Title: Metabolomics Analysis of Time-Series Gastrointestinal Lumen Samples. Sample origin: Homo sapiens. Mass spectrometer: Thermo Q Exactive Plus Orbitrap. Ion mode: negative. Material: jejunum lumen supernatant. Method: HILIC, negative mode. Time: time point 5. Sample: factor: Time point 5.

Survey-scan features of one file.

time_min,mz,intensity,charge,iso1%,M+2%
3.88,261.061,1.5e5,1,14,-
3.88,116.919,1.4e5,-,-,-
3.88,103.038,1.2e5,-,-,-
3.88,65.013,2.0e5,-,-,-
3.88,163.060,1.1e5,-,-,-
3.89,101.932,3.2e5,-,-,-
3.90,84.007,1.9e5,-,-,-
3.90,133.013,1.7e5,-,-,-
3.90,197.807,1.5e5,-,-,-
3.90,103.038,1.3e5,-,-,-
3.91,75.007,1.7e5,-,-,-
3.91,225.087,1.5e5,1,13,-
3.91,65.013,2.1e5,-,-,-
3.93,129.018,3.9e5,-,-,-
3.94,132.866,5.3e5,-,-,-
3.94,65.013,2.1e5,-,-,-
3.94,71.012,1.8e5,-,-,-
3.94,142.997,3.3e5,-,-,-
3.94,101.932,3.3e5,-,-,-
3.94,92.926,9.7e4,-,-,-
3.95,133.013,1.6e5,-,-,-
3.95,295.102,1.2e5,-,-,-
3.96,89.023,6.5e5,-,-,-
3.96,168.029,4.4e5,1,8,-
3.96,116.927,4.3e5,-,-,-
3.96,71.012,2.2e5,-,-,-
3.96,98.938,1.4e5,-,-,-
3.96,127.002,1.2e5,-,-,-
3.97,144.922,8.2e5,-,-,-
3.97,132.866,5.8e5,-,-,-
3.97,113.023,3.8e5,-,-,-
3.97,133.013,1.8e5,-,-,-
3.98,101.932,3.5e5,-,-,-
3.98,149.044,1.9e5,-,-,-
3.98,185.021,1.1e5,-,-,-
3.99,71.012,2.5e5,-,-,-
3.99,142.997,4.9e5,-,-,-
3.99,131.033,1.3e5,-,-,-
4.01,129.018,6.2e5,-,-,-
4.01,85.028,1.9e5,-,-,-
4.01,431.191,5.2e5,1,22,3
4.01,421.162,3.2e5,1,20,29
4.01,145.922,9.8e4,-,-,-
4.03,215.013,9.2e4,-,-,-
4.03,118.021,2.3e5,-,-,-
4.04,112.987,2.7e5,-,-,-
4.04,213.016,2.9e5,1,7,-
4.04,223.045,9.5e4,-,-,-
4.05,132.866,5.6e5,-,-,-
4.05,112.984,5.0e5,-,-,-
4.05,122.023,2.5e5,-,-,-
4.05,111.007,2.4e5,-,-,-
4.06,129.018,7.3e5,-,-,-
4.06,101.932,3.5e5,-,-,-
4.06,133.013,1.8e5,-,-,-
4.06,207.086,9.2e4,-,-,-
4.07,99.007,7.8e5,-,-,-
4.07,117.012,8.9e4,-,-,-
4.07,116.995,1.5e5,-,-,-
4.07,117.012,1.2e5,-,-,-
4.07,65.013,2.5e5,-,-,-
4.08,91.002,8.8e5,-,-,-
4.08,341.123,3.1e5,1,19,-
4.08,174.976,2.1e5,-,-,-
4.08,377.099,1.5e5,1,16,-
4.08,153.867,1.3e5,-,-,-
4.09,116.024,1.3e5,-,-,-
4.10,216.943,3.7e5,-,-,-
4.10,111.007,2.3e5,-,-,-
4.11,129.018,6.7e5,-,-,-
4.11,235.917,1.4e5,-,-,-
4.11,257.027,4.3e5,1,10,-
4.12,89.023,6.7e5,-,-,-
4.12,142.997,6.6e5,-,-,-
4.12,133.013,1.9e5,1,4,-
4.12,273.001,1.0e5,-,-,-
4.13,129.018,7.2e5,-,-,-
4.13,257.946,1.4e5,-,-,-
4.14,265.055,7.2e5,1,10,-
4.14,255.027,5.9e5,1,10,-
4.14,167.835,4.7e5,-,-,-
4.14,309.045,3.5e5,-,-,-
4.14,117.041,2.2e5,-,-,-
4.14,134.893,2.2e5,-,-,-
4.14,116.995,2.1e5,-,-,-
4.14,102.930,1.0e5,-,-,-
4.14,185.005,1.0e5,-,-,-
4.15,111.007,2.7e5,-,-,-
4.15,75.007,1.6e5,-,-,-
4.15,98.938,1.4e5,-,-,-
4.15,413.144,1.4e5,-,-,-
4.15,449.309,9.9e4,-,-,-
4.15,118.021,8.1e5,-,-,-
4.16,113.023,2.5e5,-,-,-
4.17,144.922,7.2e5,-,-,-
4.17,132.866,6.4e5,-,-,-
4.17,72.991,2.1e5,-,-,-
4.18,87.007,2.2e5,-,-,-
4.18,75.007,1.5e5,-,-,-
4.18,100.002,2.0e5,-,-,-
4.18,127.002,1.3e5,-,-,-
4.19,101.932,3.5e5,-,-,-
4.20,71.012,2.4e5,-,-,-
4.21,61.987,5.2e5,-,-,-
4.21,113.023,3.5e5,-,-,-
4.22,115.919,8.3e5,-,-,-
4.22,139.002,7.1e5,-,-,-
4.22,85.028,2.9e5,-,-,-
4.22,134.893,2.0e5,-,-,-
4.23,91.002,8.7e5,-,-,-
4.23,100.002,2.5e5,-,-,-
4.23,101.023,3.2e5,-,-,-
4.23,131.033,2.8e5,-,-,-
4.25,223.045,1.7e5,1,9,-
4.27,72.991,4.6e5,-,-,-
4.28,84.007,2.3e5,-,-,-
4.28,98.938,1.3e5,-,-,-
4.28,236.004,1.1e5,-,-,-
4.29,112.984,5.7e5,1,4,-
4.29,191.055,3.5e5,1,8,-
4.29,159.028,2.8e5,-,-,-
4.30,72.991,6.6e5,-,-,-
4.30,119.033,5.1e5,-,-,-
4.30,227.031,9.3e4,-,-,-
4.30,177.036,1.6e5,-,-,-
4.30,210.982,1.1e5,-,-,-
4.30,197.043,9.5e4,-,-,-
4.31,116.927,6.4e5,-,-,-
4.31,208.985,3.0e5,-,-,-
4.31,133.013,2.9e5,-,-,-
4.31,186.024,2.5e5,1,23,-
4.31,157.030,9.5e4,-,-,-
4.32,174.044,1.6e5,-,-,-
4.32,349.058,1.2e5,-,-,-
4.32,229.028,9.9e4,-,-,-
4.32,122.974,9.7e4,-,-,-
4.32,212.040,9.4e4,-,-,-
4.33,119.033,6.8e5,1,6,-
4.33,65.013,3.2e5,-,-,-
4.34,111.007,5.1e5,-,-,-
4.34,213.016,4.6e5,1,10,30
4.34,253.018,2.1e5,-,-,-
4.34,313.019,1.3e5,-,-,-
4.34,173.044,8.9e4,-,-,-
4.34,112.985,6.4e5,-,-,-
4.34,175.040,5.4e5,1,6,-
4.34,132.037,2.6e5,1,16,-
4.34,377.108,1.7e5,-,-,-
4.34,206.990,1.2e5,-,-,-
4.34,317.050,9.8e4,-,-,-
4.35,90.026,5.2e5,-,-,-
4.35,289.055,4.5e5,1,13,-
4.35,67.017,3.0e5,-,-,-
4.35,165.018,2.8e5,-,-,-
4.35,121.028,1.2e5,-,-,-
4.35,126.903,1.2e5,-,-,-
4.35,96.958,1.2e5,-,-,-
4.35,303.988,1.0e5,-,-,-
4.36,115.919,6.7e5,-,-,-
4.36,331.029,2.7e5,-,-,-
4.36,189.075,1.6e5,-,-,-
4.37,75.007,2.2e5,-,-,-
4.37,253.092,1.8e5,-,-,-
4.38,247.062,5.9e5,-,-,-
4.38,111.007,4.5e5,-,-,-
4.38,246.066,1.9e5,1,12,-
4.39,477.102,2.4e5,1,27,-
4.39,337.068,1.7e5,-,-,-
4.39,217.034,1.1e5,-,-,-
4.39,157.010,1.1e5,-,-,-
4.40,101.023,8.7e5,-,-,-
4.40,72.992,8.2e5,-,-,-
4.40,100.002,5.6e5,-,-,-
4.40,258.041,1.6e5,1,25,-
4.40,140.985,1.5e5,-,-,-
4.40,99.924,9.8e4,-,-,-
4.40,89.008,9.7e4,-,-,-
4.41,89.039,1.2e5,-,-,-
4.42,341.027,1.7e5,-,-,-
4.42,140.984,1.4e5,-,-,-
4.42,243.076,9.7e4,-,-,-
4.44,341.123,4.5e5,1,17,-
4.44,127.038,3.3e5,1,8,-
4.44,243.967,1.7e5,-,-,-
4.44,227.018,1.2e5,-,-,-
4.44,377.098,9.6e4,-,-,-
4.45,115.019,3.3e5,-,-,-
4.45,133.013,1.7e5,-,-,-
4.45,323.016,1.3e5,-,-,-
4.45,151.002,1.2e5,-,-,-
4.46,99.007,6.7e5,-,-,-
4.46,243.050,4.2e5,1,14,-
4.47,347.097,7.7e5,1,15,-
4.47,100.002,5.8e5,1,5,-
4.47,171.945,2.1e5,-,-,-
4.47,169.013,9.8e4,-,-,-
4.47,115.919,4.9e5,-,-,-
4.47,115.019,2.9e5,-,-,-
4.47,206.045,2.9e5,-,-,-
4.47,80.915,2.5e5,-,-,-
4.47,195.809,1.5e5,-,-,-
4.48,197.807,1.6e5,-,-,-
4.49,178.814,6.3e5,-,-,-
4.49,176.816,3.8e5,-,-,-
4.49,213.783,2.0e5,-,-,-
4.49,215.780,1.3e5,-,-,-
4.49,211.785,1.0e5,-,-,-
4.49,180.811,2.8e5,-,-,-
4.49,241.757,1.4e5,-,-,-
4.49,140.034,1.0e5,-,-,-
4.49,239.759,9.0e4,-,-,-
4.50,257.733,3.4e5,-,-,-
4.50,259.730,3.2e5,-,-,-
4.50,230.968,1.9e5,-,-,-
4.50,228.971,1.7e5,-,-,-
4.50,255.735,1.4e5,-,-,-
4.50,243.754,1.1e5,-,-,-
4.50,261.728,1.1e5,-,-,-
4.51,366.965,7.3e5,1,12,88
4.51,71.012,6.3e5,-,-,-
4.51,384.976,4.3e5,1,15,105
4.51,276.975,1.8e5,-,-,-
4.51,287.704,1.8e5,-,-,-
4.51,274.978,1.6e5,-,-,-
4.51,80.913,1.3e5,-,-,-
4.52,180.841,4.0e5,-,-,-
4.52,285.707,2.0e5,-,-,-
4.52,182.823,1.6e5,-,-,-
4.52,279.945,1.4e5,-,-,-
4.52,281.943,1.1e5,-,-,-
4.52,180.826,1.0e5,-,-,-
4.53,329.656,2.4e5,-,-,-
4.53,331.654,2.4e5,-,-,-
4.53,160.841,1.9e5,-,-,-
4.53,333.652,1.2e5,-,-,-
4.54,178.843,3.8e5,-,-,-
4.54,375.603,2.2e5,-,-,-
4.54,373.605,1.7e5,-,-,-
4.54,301.682,8.6e5,-,-,-
4.54,296.685,1.9e5,-,-,-
4.55,305.678,5.2e5,-,-,-
4.55,377.601,1.5e5,-,-,-
4.56,294.687,2.1e5,-,-,-
4.56,189.075,1.0e5,-,-,-
4.56,124.923,9.1e4,-,-,-
4.57,226.760,3.7e5,-,-,-
4.57,299.684,2.7e5,-,-,-
4.57,307.676,1.2e5,-,-,-
4.57,220.765,8.0e5,-,-,-
4.57,159.028,3.9e5,-,-,-
4.57,272.925,2.5e5,-,-,-
4.57,272.929,2.2e5,-,-,-
4.57,113.990,2.2e5,-,-,-
4.57,273.024,1.9e5,-,-,-
4.57,256.965,9.9e4,-,-,-
4.57,126.921,9.8e4,-,-,-
4.58,67.736,3.6e5,-,-,-
4.58,68.235,3.6e5,-,-,-
4.58,67.737,2.2e5,-,-,-
4.58,272.920,1.0e5,-,-,-
4.59,223.045,6.8e5,1,12,-
4.59,252.934,4.4e5,-,-,-
4.59,254.932,4.1e5,-,-,-
4.59,272.960,2.7e5,-,-,-
4.59,223.081,2.6e5,-,-,-
4.59,68.236,2.3e5,-,-,-
4.59,99.010,1.5e5,-,-,-
4.60,273.029,1.8e5,-,-,-
4.60,172.997,1.7e5,-,-,-
4.60,448.485,9.9e4,-,-,-
4.61,87.007,5.8e5,-,-,-
4.61,351.056,1.0e5,-,-,-
4.61,138.018,9.8e4,-,-,-
4.61,176.027,9.3e4,-,-,-
4.62,622.321,8.9e5,1,33,-
4.62,115.002,4.0e5,-,-,-
4.62,68.997,2.3e5,-,-,-
4.62,448.132,1.4e5,-,-,-
4.62,60.992,1.1e5,-,-,-
4.62,261.728,1.1e5,-,-,-
4.63,482.293,7.4e5,1,35,-
4.63,238.027,2.3e5,-,-,-
4.63,275.040,2.2e5,-,-,-
4.63,67.017,2.2e5,-,-,-
4.63,86.756,1.2e5,-,-,-
4.63,240.995,1.0e5,-,-,-
4.63,135.028,8.9e4,-,-,-
4.63,101.023,8.2e5,-,-,-
4.63,124.986,3.8e5,-,-,-
4.63,220.017,3.4e5,-,-,-
4.63,287.003,2.4e5,-,-,-
4.64,178.814,5.9e5,-,-,-
4.64,127.002,2.5e5,-,-,-
4.64,75.007,1.3e5,-,-,-
4.64,96.958,1.0e5,-,-,-
4.65,147.028,5.6e5,-,-,-
4.65,112.010,4.8e5,-,-,-
4.65,176.816,4.2e5,-,-,-
4.65,180.811,3.4e5,-,-,-
4.65,72.016,1.5e5,-,-,-
4.65,331.946,1.3e5,-,-,-
4.65,129.045,1.1e5,-,-,-
4.65,230.996,9.3e4,-,-,-
4.66,366.038,6.3e5,1,24,-
4.66,73.028,5.4e5,-,-,-
4.66,61.987,5.2e5,-,-,-
4.66,390.035,3.6e5,-,-,-
4.66,88.986,1.6e5,-,-,-
4.66,146.016,1.4e5,-,-,-
4.66,255.018,1.2e5,-,-,-
4.66,263.040,8.2e5,1,12,-
4.66,115.919,3.9e5,-,-,-
4.66,166.995,9.7e4,-,-,-
4.67,113.990,3.3e5,-,-,-
4.67,145.001,2.1e5,-,-,-
4.67,290.944,1.7e5,-,-,-
4.67,269.087,1.5e5,-,-,-
4.67,293.033,1.2e5,-,-,-
4.67,540.334,1.1e5,-,-,-
4.67,217.015,1.1e5,-,-,-
4.67,99.011,1.0e5,-,-,-
4.67,226.931,1.0e5,-,-,-
4.68,163.060,1.9e5,-,-,-
4.68,448.127,1.7e5,-,-,-
4.68,409.042,1.4e5,-,-,-
4.68,143.004,1.2e5,-,-,-
4.68,154.997,1.1e5,-,-,-
4.68,226.934,9.4e4,-,-,-
4.68,423.094,9.2e4,-,-,-
4.68,349.057,9.0e4,-,-,-
4.70,78.917,2.3e5,-,-,-
4.71,289.036,4.1e5,-,-,-
4.71,448.473,1.9e5,1,18,-
4.71,288.040,1.2e5,-,-,-
4.71,325.183,1.0e5,-,-,-
4.72,345.962,1.2e5,-,-,-
4.73,132.866,8.5e5,-,-,-
4.74,448.135,1.4e5,-,-,-
4.75,172.968,1.1e5,-,-,-
4.75,209.065,9.0e4,-,-,-
4.76,103.002,5.3e5,-,-,-
4.76,61.987,5.3e5,-,-,-
4.76,164.927,1.3e5,-,-,-
4.76,171.065,1.2e5,-,-,-
4.77,166.925,1.1e5,-,-,-
4.79,134.046,6.2e5,-,-,-
4.81,72.991,7.9e5,-,-,-
4.81,477.102,1.2e5,-,-,-
4.82,319.066,1.2e5,-,-,-
4.83,516.292,1.3e5,-,-,-
4.83,511.300,1.1e5,1,20,-
4.85,112.076,7.0e5,-,-,-
4.85,897.619,5.8e5,1,47,13
4.85,112.078,3.7e5,-,-,-
4.85,112.327,2.0e5,-,-,-
4.85,484.281,1.4e5,1,37,18
4.85,112.329,9.7e4,-,-,-
4.85,549.316,9.3e4,-,-,-
4.86,187.940,2.5e5,-,-,-
4.86,552.316,1.3e5,-,-,-
4.87,130.049,2.4e5,-,-,-
4.87,215.009,1.0e5,-,-,-
4.90,359.133,1.2e5,1,13,-
4.91,115.019,1.5e5,-,-,-
4.91,72.991,8.0e5,-,-,-
4.91,446.290,1.9e5,1,40,-
4.91,219.028,1.5e5,-,-,-
4.94,172.997,1.7e5,-,-,-
4.95,72.991,8.5e5,-,-,-
4.95,73.028,4.7e5,-,-,-
4.95,448.132,3.3e5,3,53,-
4.95,540.335,3.1e5,-,-,-
4.95,71.148,2.2e5,-,-,-
4.95,448.258,1.7e5,-,-,-
4.95,448.490,1.3e5,-,-,-
4.95,548.231,1.3e5,1,50,-
4.95,170.992,1.3e5,-,-,-
4.95,200.055,1.1e5,-,-,-
4.95,411.038,1.0e5,-,-,-
4.96,87.007,6.0e5,-,-,-
4.96,124.986,4.4e5,-,-,-
4.96,72.016,2.0e5,-,-,-
4.96,311.167,8.9e4,-,-,-
4.97,68.996,2.3e5,-,-,-
4.97,165.018,1.7e5,-,-,-
4.98,124.986,7.0e5,-,-,-
4.98,263.040,5.9e5,-,-,-
4.98,115.002,4.6e5,-,-,-
4.98,130.997,1.0e5,-,-,-
4.98,346.905,9.4e4,-,-,-
4.99,73.028,5.7e5,-,-,-
4.99,88.986,1.9e5,-,-,-
4.99,167.055,1.5e5,-,-,-
4.99,390.035,6.4e5,-,-,-
4.99,506.347,2.8e5,1,33,-
4.99,702.278,1.8e5,-,-,-
4.99,135.028,1.4e5,-,-,-
4.99,303.035,9.4e4,-,-,-
5.00,116.927,6.9e5,-,-,-
5.00,175.012,6.6e5,1,7,-
